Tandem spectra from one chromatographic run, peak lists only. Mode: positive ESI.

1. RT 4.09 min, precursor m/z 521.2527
```
m/z: 201.125; Int: 1000
m/z: 173.093; Int: 662
m/z: 229.119; Int: 557
m/z: 159.077; Int: 264
m/z: 130.048; Int: 239
m/z: 145.099; Int: 194
m/z: 202.126; Int: 136
m/z: 230.120; Int: 124
m/z: 246.142; Int: 123
m/z: 120.081; Int: 99
```

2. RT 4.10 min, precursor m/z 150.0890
```
m/z: 94.064; Int: 1000
m/z: 122.094; Int: 967
m/z: 106.064; Int: 361
m/z: 107.071; Int: 353
m/z: 150.089; Int: 137
m/z: 120.079; Int: 127
m/z: 95.067; Int: 99
m/z: 105.041; Int: 91
m/z: 123.096; Int: 78
m/z: 104.054; Int: 51
```

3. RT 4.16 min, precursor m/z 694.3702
```
m/z: 207.061; Int: 1000
m/z: 369.111; Int: 121
m/z: 175.037; Int: 116
m/z: 225.074; Int: 99
m/z: 208.065; Int: 86
m/z: 127.037; Int: 83
m/z: 145.046; Int: 77
m/z: 351.101; Int: 63
m/z: 177.051; Int: 50
m/z: 171.147; Int: 33
```

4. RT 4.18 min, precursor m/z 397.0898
```
m/z: 207.061; Int: 1000
m/z: 175.036; Int: 781
m/z: 237.026; Int: 623
m/z: 147.042; Int: 399
m/z: 219.015; Int: 323
m/z: 119.047; Int: 282
m/z: 279.033; Int: 225
m/z: 208.065; Int: 130
m/z: 201.004; Int: 124
m/z: 177.003; Int: 124
```

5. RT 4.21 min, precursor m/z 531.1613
```
m/z: 207.062; Int: 1000
m/z: 175.036; Int: 274
m/z: 208.065; Int: 127
m/z: 147.041; Int: 61
m/z: 127.036; Int: 36
m/z: 225.072; Int: 32
m/z: 176.039; Int: 30
m/z: 351.102; Int: 27
m/z: 119.047; Int: 22
```

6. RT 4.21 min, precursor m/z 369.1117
```
m/z: 207.062; Int: 1000
m/z: 175.036; Int: 747
m/z: 147.041; Int: 329
m/z: 119.047; Int: 147
m/z: 176.038; Int: 76
m/z: 208.064; Int: 70
m/z: 127.037; Int: 46
m/z: 148.042; Int: 43
m/z: 179.067; Int: 42
m/z: 91.051; Int: 36
```

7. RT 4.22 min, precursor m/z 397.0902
```
m/z: 207.061; Int: 1000
m/z: 237.024; Int: 859
m/z: 175.035; Int: 818
m/z: 219.054; Int: 740
m/z: 186.076; Int: 597
m/z: 147.041; Int: 464
m/z: 219.015; Int: 453
m/z: 179.036; Int: 313
m/z: 119.046; Int: 279
m/z: 279.032; Int: 239
```

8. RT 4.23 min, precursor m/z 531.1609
```
m/z: 207.062; Int: 1000
m/z: 175.036; Int: 281
m/z: 208.065; Int: 135
m/z: 147.041; Int: 71
m/z: 127.037; Int: 44
m/z: 176.039; Int: 34
m/z: 225.071; Int: 29
m/z: 119.047; Int: 23
m/z: 351.100; Int: 21
```

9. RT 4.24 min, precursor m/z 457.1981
```
m/z: 133.099; Int: 1000
m/z: 137.094; Int: 631
m/z: 191.140; Int: 389
m/z: 135.078; Int: 153
m/z: 149.128; Int: 153
m/z: 107.083; Int: 131
m/z: 173.130; Int: 123
m/z: 134.101; Int: 115
m/z: 121.097; Int: 91
m/z: 207.061; Int: 74
```

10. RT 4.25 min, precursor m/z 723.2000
```
m/z: 207.062; Int: 1000
m/z: 193.046; Int: 323
m/z: 175.035; Int: 144
m/z: 208.066; Int: 119
m/z: 369.113; Int: 112
m/z: 351.100; Int: 74
m/z: 127.038; Int: 49
m/z: 177.051; Int: 48
m/z: 161.021; Int: 40
m/z: 355.097; Int: 36
```

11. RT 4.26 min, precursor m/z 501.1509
```
m/z: 177.051; Int: 1000
m/z: 145.025; Int: 195
m/z: 178.055; Int: 115
m/z: 195.062; Int: 46
m/z: 127.037; Int: 41
m/z: 85.027; Int: 21
```

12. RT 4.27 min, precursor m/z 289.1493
```
m/z: 289.150; Int: 1000
m/z: 243.145; Int: 953
m/z: 175.083; Int: 327
m/z: 148.073; Int: 249
m/z: 160.065; Int: 243
m/z: 176.067; Int: 189
m/z: 244.149; Int: 149
m/z: 146.056; Int: 126
m/z: 245.085; Int: 124
m/z: 228.122; Int: 117
```

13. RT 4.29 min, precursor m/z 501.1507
```
m/z: 177.052; Int: 1000
m/z: 145.025; Int: 189
m/z: 178.055; Int: 117
m/z: 195.063; Int: 55
m/z: 127.037; Int: 30
m/z: 117.031; Int: 23
m/z: 321.084; Int: 22
```

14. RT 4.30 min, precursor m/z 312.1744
```
m/z: 312.174; Int: 1000
m/z: 137.130; Int: 866
m/z: 95.083; Int: 211
m/z: 140.030; Int: 201
m/z: 81.068; Int: 166
m/z: 176.053; Int: 164
m/z: 188.051; Int: 161
m/z: 149.058; Int: 122
m/z: 158.042; Int: 121
m/z: 284.183; Int: 109
```

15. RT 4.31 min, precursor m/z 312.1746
```
m/z: 312.175; Int: 1000
m/z: 137.130; Int: 853
m/z: 158.041; Int: 270
m/z: 140.032; Int: 262
m/z: 250.175; Int: 169
m/z: 95.083; Int: 166
m/z: 176.051; Int: 164
m/z: 224.161; Int: 128
m/z: 188.052; Int: 123
m/z: 284.179; Int: 110
```

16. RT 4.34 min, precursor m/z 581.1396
```
m/z: 207.061; Int: 1000
m/z: 175.036; Int: 306
m/z: 279.032; Int: 267
m/z: 208.065; Int: 148
m/z: 237.022; Int: 98
m/z: 499.101; Int: 97
m/z: 147.042; Int: 92
m/z: 363.055; Int: 86
m/z: 261.023; Int: 48
m/z: 569.106; Int: 45
```

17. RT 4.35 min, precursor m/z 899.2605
```
m/z: 207.061; Int: 1000
m/z: 369.111; Int: 359
m/z: 351.101; Int: 137
m/z: 208.064; Int: 127
m/z: 225.072; Int: 69
m/z: 370.114; Int: 67
m/z: 175.036; Int: 41
m/z: 531.160; Int: 32
m/z: 127.037; Int: 30
m/z: 352.102; Int: 22
```

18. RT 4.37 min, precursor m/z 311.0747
```
m/z: 156.074; Int: 1000
m/z: 156.008; Int: 357
m/z: 108.042; Int: 346
m/z: 92.048; Int: 182
m/z: 311.075; Int: 178
m/z: 245.098; Int: 123
m/z: 154.058; Int: 113
m/z: 173.055; Int: 80
m/z: 218.019; Int: 80
m/z: 155.066; Int: 78
```

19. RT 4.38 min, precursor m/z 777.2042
```
m/z: 553.141; Int: 1000
m/z: 777.203; Int: 316
m/z: 207.061; Int: 252
m/z: 554.144; Int: 248
m/z: 208.064; Int: 62
m/z: 555.148; Int: 58
m/z: 331.094; Int: 46
m/z: 329.078; Int: 42
m/z: 351.101; Int: 41
m/z: 229.042; Int: 34
```

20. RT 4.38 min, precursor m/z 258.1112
```
m/z: 256.064; Int: 1000
m/z: 139.060; Int: 467
m/z: 200.076; Int: 255
m/z: 228.071; Int: 240
m/z: 150.125; Int: 204
m/z: 137.021; Int: 176
m/z: 138.052; Int: 162
m/z: 138.023; Int: 143
m/z: 94.064; Int: 112
m/z: 154.071; Int: 103
```

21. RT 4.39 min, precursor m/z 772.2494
```
m/z: 207.061; Int: 1000
m/z: 553.141; Int: 574
m/z: 351.101; Int: 161
m/z: 208.065; Int: 133
m/z: 369.110; Int: 132
m/z: 225.075; Int: 76
m/z: 554.144; Int: 62
m/z: 175.039; Int: 44
m/z: 291.080; Int: 42
m/z: 229.042; Int: 35
```

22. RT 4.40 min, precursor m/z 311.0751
```
m/z: 156.074; Int: 1000
m/z: 108.042; Int: 332
m/z: 156.009; Int: 305
m/z: 311.079; Int: 185
m/z: 92.048; Int: 156
m/z: 160.072; Int: 142
m/z: 245.098; Int: 131
m/z: 155.063; Int: 101
m/z: 218.018; Int: 89
m/z: 173.053; Int: 88
```

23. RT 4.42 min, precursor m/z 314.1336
```
m/z: 177.051; Int: 1000
m/z: 145.026; Int: 680
m/z: 121.063; Int: 611
m/z: 149.056; Int: 248
m/z: 117.032; Int: 111
m/z: 103.051; Int: 99
m/z: 178.055; Int: 78
m/z: 146.029; Int: 70
m/z: 314.136; Int: 66
m/z: 122.064; Int: 58
```

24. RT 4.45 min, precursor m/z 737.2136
```
m/z: 207.061; Int: 1000
m/z: 369.111; Int: 140
m/z: 208.065; Int: 119
m/z: 351.101; Int: 110
m/z: 175.036; Int: 96
m/z: 225.072; Int: 33
m/z: 127.036; Int: 28
m/z: 370.115; Int: 28
m/z: 352.105; Int: 22
m/z: 291.081; Int: 22
```

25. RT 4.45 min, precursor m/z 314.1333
```
m/z: 177.051; Int: 1000
m/z: 145.026; Int: 858
m/z: 121.062; Int: 631
m/z: 149.057; Int: 538
m/z: 178.054; Int: 216
m/z: 117.032; Int: 161
m/z: 105.032; Int: 117
m/z: 103.051; Int: 113
m/z: 150.062; Int: 113
m/z: 314.131; Int: 92
```

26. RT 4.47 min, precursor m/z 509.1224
```
m/z: 346.096; Int: 1000
m/z: 298.125; Int: 279
m/z: 347.099; Int: 221
m/z: 207.061; Int: 218
m/z: 175.035; Int: 149
m/z: 299.127; Int: 133
m/z: 206.077; Int: 80
m/z: 270.092; Int: 67
m/z: 252.119; Int: 57
m/z: 224.089; Int: 56
```

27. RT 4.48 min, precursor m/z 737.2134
```
m/z: 207.061; Int: 1000
m/z: 208.065; Int: 118
m/z: 175.036; Int: 104
m/z: 369.111; Int: 102
m/z: 351.101; Int: 81
m/z: 127.036; Int: 31
m/z: 225.072; Int: 25
m/z: 370.115; Int: 23
```

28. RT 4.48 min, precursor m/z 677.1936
```
m/z: 207.061; Int: 1000
m/z: 147.042; Int: 299
m/z: 208.064; Int: 138
m/z: 175.036; Int: 118
m/z: 369.112; Int: 88
m/z: 351.099; Int: 54
m/z: 148.046; Int: 42
m/z: 127.037; Int: 41
m/z: 291.079; Int: 36
m/z: 309.093; Int: 32
```

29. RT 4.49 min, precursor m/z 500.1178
```
m/z: 207.061; Int: 1000
m/z: 175.036; Int: 558
m/z: 317.050; Int: 280
m/z: 425.065; Int: 186
m/z: 147.040; Int: 176
m/z: 208.066; Int: 128
m/z: 407.060; Int: 101
m/z: 426.073; Int: 99
m/z: 299.038; Int: 92
m/z: 281.030; Int: 87
```

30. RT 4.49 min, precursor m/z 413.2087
```
m/z: 133.099; Int: 1000
m/z: 137.093; Int: 595
m/z: 191.140; Int: 290
m/z: 177.050; Int: 260
m/z: 149.128; Int: 254
m/z: 186.086; Int: 164
m/z: 121.098; Int: 130
m/z: 145.025; Int: 129
m/z: 135.077; Int: 108
m/z: 173.128; Int: 90
```

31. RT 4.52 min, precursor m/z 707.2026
```
m/z: 207.061; Int: 1000
m/z: 177.051; Int: 327
m/z: 208.065; Int: 120
m/z: 175.036; Int: 100
m/z: 369.111; Int: 87
m/z: 351.101; Int: 85
m/z: 127.036; Int: 40
m/z: 178.055; Int: 35
m/z: 339.102; Int: 28
m/z: 145.025; Int: 25
```

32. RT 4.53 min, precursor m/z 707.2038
```
m/z: 207.061; Int: 1000
m/z: 177.051; Int: 324
m/z: 208.065; Int: 107
m/z: 175.036; Int: 102
m/z: 369.112; Int: 79
m/z: 351.101; Int: 77
m/z: 127.036; Int: 50
m/z: 178.055; Int: 38
m/z: 145.027; Int: 31
m/z: 339.101; Int: 25
```

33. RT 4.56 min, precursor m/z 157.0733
```
m/z: 117.055; Int: 1000
m/z: 130.063; Int: 567
m/z: 90.044; Int: 111
m/z: 118.057; Int: 84
m/z: 103.052; Int: 65
m/z: 131.066; Int: 62
m/z: 155.056; Int: 40
m/z: 89.037; Int: 40
m/z: 128.046; Int: 25
```

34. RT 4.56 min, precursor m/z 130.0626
```
m/z: 130.063; Int: 1000
m/z: 103.051; Int: 400
m/z: 105.043; Int: 381
m/z: 77.036; Int: 131
m/z: 95.047; Int: 121
m/z: 104.056; Int: 69
m/z: 128.047; Int: 68
```

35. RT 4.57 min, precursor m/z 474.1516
```
m/z: 400.116; Int: 1000
m/z: 382.107; Int: 353
m/z: 332.056; Int: 228
m/z: 401.120; Int: 214
m/z: 298.121; Int: 87
m/z: 428.150; Int: 87
m/z: 206.078; Int: 74
m/z: 402.125; Int: 64
m/z: 340.095; Int: 64
m/z: 446.119; Int: 59
```

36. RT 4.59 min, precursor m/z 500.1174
```
m/z: 207.062; Int: 1000
m/z: 175.035; Int: 540
m/z: 317.050; Int: 206
m/z: 147.042; Int: 194
m/z: 425.068; Int: 185
m/z: 299.040; Int: 135
m/z: 208.065; Int: 122
m/z: 119.046; Int: 78
m/z: 281.027; Int: 74
m/z: 228.082; Int: 73
```

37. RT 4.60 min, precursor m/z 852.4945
```
m/z: 852.494; Int: 1000
m/z: 207.062; Int: 8
```

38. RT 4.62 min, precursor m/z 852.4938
```
m/z: 852.495; Int: 1000
m/z: 207.062; Int: 34
```

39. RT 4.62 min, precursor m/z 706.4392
```
m/z: 207.061; Int: 1000
m/z: 706.437; Int: 728
m/z: 177.051; Int: 429
m/z: 208.066; Int: 147
m/z: 369.112; Int: 109
m/z: 175.036; Int: 93
m/z: 351.100; Int: 75
m/z: 178.056; Int: 52
m/z: 145.025; Int: 52
m/z: 127.037; Int: 45
```

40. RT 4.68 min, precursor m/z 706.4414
```
m/z: 706.440; Int: 1000
m/z: 207.062; Int: 97
m/z: 208.064; Int: 22
m/z: 177.046; Int: 21
m/z: 86.094; Int: 21
m/z: 351.131; Int: 18
```

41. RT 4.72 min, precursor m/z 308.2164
```
m/z: 308.217; Int: 1000
m/z: 290.208; Int: 812
m/z: 262.212; Int: 151
m/z: 291.208; Int: 130
m/z: 179.129; Int: 101
m/z: 136.073; Int: 98
m/z: 167.115; Int: 92
m/z: 195.111; Int: 59
m/z: 123.065; Int: 56
m/z: 258.039; Int: 50
```

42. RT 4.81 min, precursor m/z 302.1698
```
m/z: 216.099; Int: 1000
m/z: 270.144; Int: 541
m/z: 302.169; Int: 363
m/z: 217.099; Int: 140
m/z: 143.083; Int: 90
m/z: 271.149; Int: 82
m/z: 117.066; Int: 72
m/z: 225.125; Int: 62
m/z: 155.083; Int: 52
m/z: 173.060; Int: 48
```

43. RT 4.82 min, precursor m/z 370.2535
```
m/z: 352.244; Int: 1000
m/z: 334.232; Int: 516
m/z: 370.251; Int: 272
m/z: 310.231; Int: 178
m/z: 353.246; Int: 172
m/z: 250.213; Int: 113
m/z: 335.238; Int: 108
m/z: 280.222; Int: 96
m/z: 207.062; Int: 91
m/z: 292.221; Int: 59
```

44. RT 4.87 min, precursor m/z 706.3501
```
m/z: 207.062; Int: 1000
m/z: 177.052; Int: 498
m/z: 175.034; Int: 179
m/z: 195.062; Int: 72
m/z: 225.072; Int: 68
m/z: 145.046; Int: 65
m/z: 208.065; Int: 59
m/z: 178.052; Int: 52
m/z: 438.201; Int: 46
m/z: 339.113; Int: 42
```

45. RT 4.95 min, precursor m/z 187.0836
```
m/z: 132.042; Int: 1000
m/z: 147.065; Int: 738
m/z: 104.048; Int: 165
m/z: 160.072; Int: 82
m/z: 133.044; Int: 66
m/z: 145.049; Int: 64
m/z: 148.068; Int: 36
m/z: 171.053; Int: 32
m/z: 130.063; Int: 32
m/z: 117.055; Int: 24
```

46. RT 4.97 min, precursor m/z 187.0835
```
m/z: 132.042; Int: 1000
m/z: 147.065; Int: 638
m/z: 104.048; Int: 167
m/z: 160.073; Int: 75
m/z: 133.046; Int: 65
m/z: 148.069; Int: 48
m/z: 145.050; Int: 37
m/z: 117.056; Int: 29
m/z: 171.052; Int: 24
```

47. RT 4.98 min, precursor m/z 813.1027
```
m/z: 813.102; Int: 1000
m/z: 159.089; Int: 325
m/z: 811.436; Int: 248
m/z: 130.061; Int: 114
m/z: 217.078; Int: 85
m/z: 86.093; Int: 61
m/z: 102.053; Int: 54
m/z: 806.755; Int: 54
m/z: 160.093; Int: 50
m/z: 766.083; Int: 50
```

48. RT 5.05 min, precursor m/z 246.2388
```
m/z: 246.238; Int: 1000
m/z: 228.230; Int: 145
m/z: 88.073; Int: 120
m/z: 106.081; Int: 74
m/z: 70.064; Int: 49
m/z: 91.055; Int: 32
```

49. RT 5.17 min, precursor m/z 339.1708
```
m/z: 339.172; Int: 1000
m/z: 337.197; Int: 146
m/z: 337.102; Int: 68
m/z: 285.122; Int: 50
```

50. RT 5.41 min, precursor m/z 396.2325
```
m/z: 396.232; Int: 1000
m/z: 334.232; Int: 688
m/z: 378.222; Int: 177
m/z: 335.238; Int: 141
m/z: 308.215; Int: 89
m/z: 316.221; Int: 74
m/z: 292.184; Int: 55
m/z: 154.049; Int: 52
m/z: 290.204; Int: 48
m/z: 379.224; Int: 41
```

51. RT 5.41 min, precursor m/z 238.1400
```
m/z: 178.120; Int: 1000
m/z: 136.110; Int: 222
m/z: 148.073; Int: 163
m/z: 238.140; Int: 98
m/z: 109.062; Int: 91
m/z: 179.122; Int: 76
m/z: 119.084; Int: 72
m/z: 150.125; Int: 59
m/z: 137.093; Int: 51
m/z: 91.052; Int: 41
```

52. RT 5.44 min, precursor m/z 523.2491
```
m/z: 317.122; Int: 1000
m/z: 273.133; Int: 725
m/z: 299.112; Int: 628
m/z: 255.123; Int: 192
m/z: 523.250; Int: 147
m/z: 281.102; Int: 134
m/z: 318.125; Int: 120
m/z: 274.137; Int: 106
m/z: 300.115; Int: 102
m/z: 335.133; Int: 73
```

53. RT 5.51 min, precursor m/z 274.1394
```
m/z: 135.042; Int: 1000
m/z: 274.141; Int: 193
m/z: 124.073; Int: 133
m/z: 136.044; Int: 72
m/z: 131.051; Int: 47
m/z: 98.057; Int: 43
m/z: 138.087; Int: 43
m/z: 201.053; Int: 34
```

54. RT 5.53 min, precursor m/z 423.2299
```
m/z: 423.229; Int: 1000
m/z: 136.058; Int: 231
m/z: 410.246; Int: 68
m/z: 317.121; Int: 54
```

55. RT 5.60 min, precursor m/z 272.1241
```
m/z: 201.052; Int: 1000
m/z: 135.042; Int: 586
m/z: 115.052; Int: 379
m/z: 143.047; Int: 326
m/z: 171.042; Int: 266
m/z: 272.124; Int: 147
m/z: 173.057; Int: 128
m/z: 202.054; Int: 101
m/z: 159.042; Int: 68
m/z: 136.044; Int: 46
```

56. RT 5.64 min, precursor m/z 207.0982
```
m/z: 115.052; Int: 1000
m/z: 147.078; Int: 758
m/z: 132.054; Int: 605
m/z: 175.072; Int: 356
m/z: 117.068; Int: 345
m/z: 143.047; Int: 331
m/z: 207.099; Int: 246
m/z: 107.047; Int: 244
m/z: 146.071; Int: 242
m/z: 145.063; Int: 224
```

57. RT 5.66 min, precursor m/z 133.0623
```
m/z: 105.068; Int: 1000
m/z: 115.051; Int: 667
m/z: 103.052; Int: 652
m/z: 105.043; Int: 625
m/z: 133.062; Int: 592
m/z: 107.048; Int: 327
m/z: 79.053; Int: 306
m/z: 95.047; Int: 284
m/z: 131.045; Int: 268
m/z: 94.040; Int: 239
```

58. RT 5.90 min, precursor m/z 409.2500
```
m/z: 409.250; Int: 1000
m/z: 407.233; Int: 117
m/z: 281.130; Int: 48
```

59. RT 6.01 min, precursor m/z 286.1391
```
m/z: 201.051; Int: 1000
m/z: 135.042; Int: 322
m/z: 143.047; Int: 206
m/z: 171.041; Int: 192
m/z: 286.139; Int: 181
m/z: 115.052; Int: 144
m/z: 202.055; Int: 130
m/z: 173.057; Int: 78
m/z: 159.041; Int: 47
m/z: 151.096; Int: 42
```

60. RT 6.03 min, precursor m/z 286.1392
```
m/z: 201.051; Int: 1000
m/z: 135.042; Int: 345
m/z: 143.047; Int: 253
m/z: 171.041; Int: 218
m/z: 115.052; Int: 193
m/z: 286.139; Int: 155
m/z: 202.055; Int: 112
m/z: 173.057; Int: 90
m/z: 159.041; Int: 59
m/z: 151.097; Int: 46
```

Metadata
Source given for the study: food metagenome
Instrument: maXis
Setting: solid material, frozen
Extract: ethanol-water (19:1)
Method: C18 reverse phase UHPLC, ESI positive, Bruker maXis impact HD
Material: Brussels_sprouts_cooked_from_fresh_fat_added_in_cooking
Food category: food_source_plant
Project: GFOP - Food - Beverage - Data set 1
MassIVE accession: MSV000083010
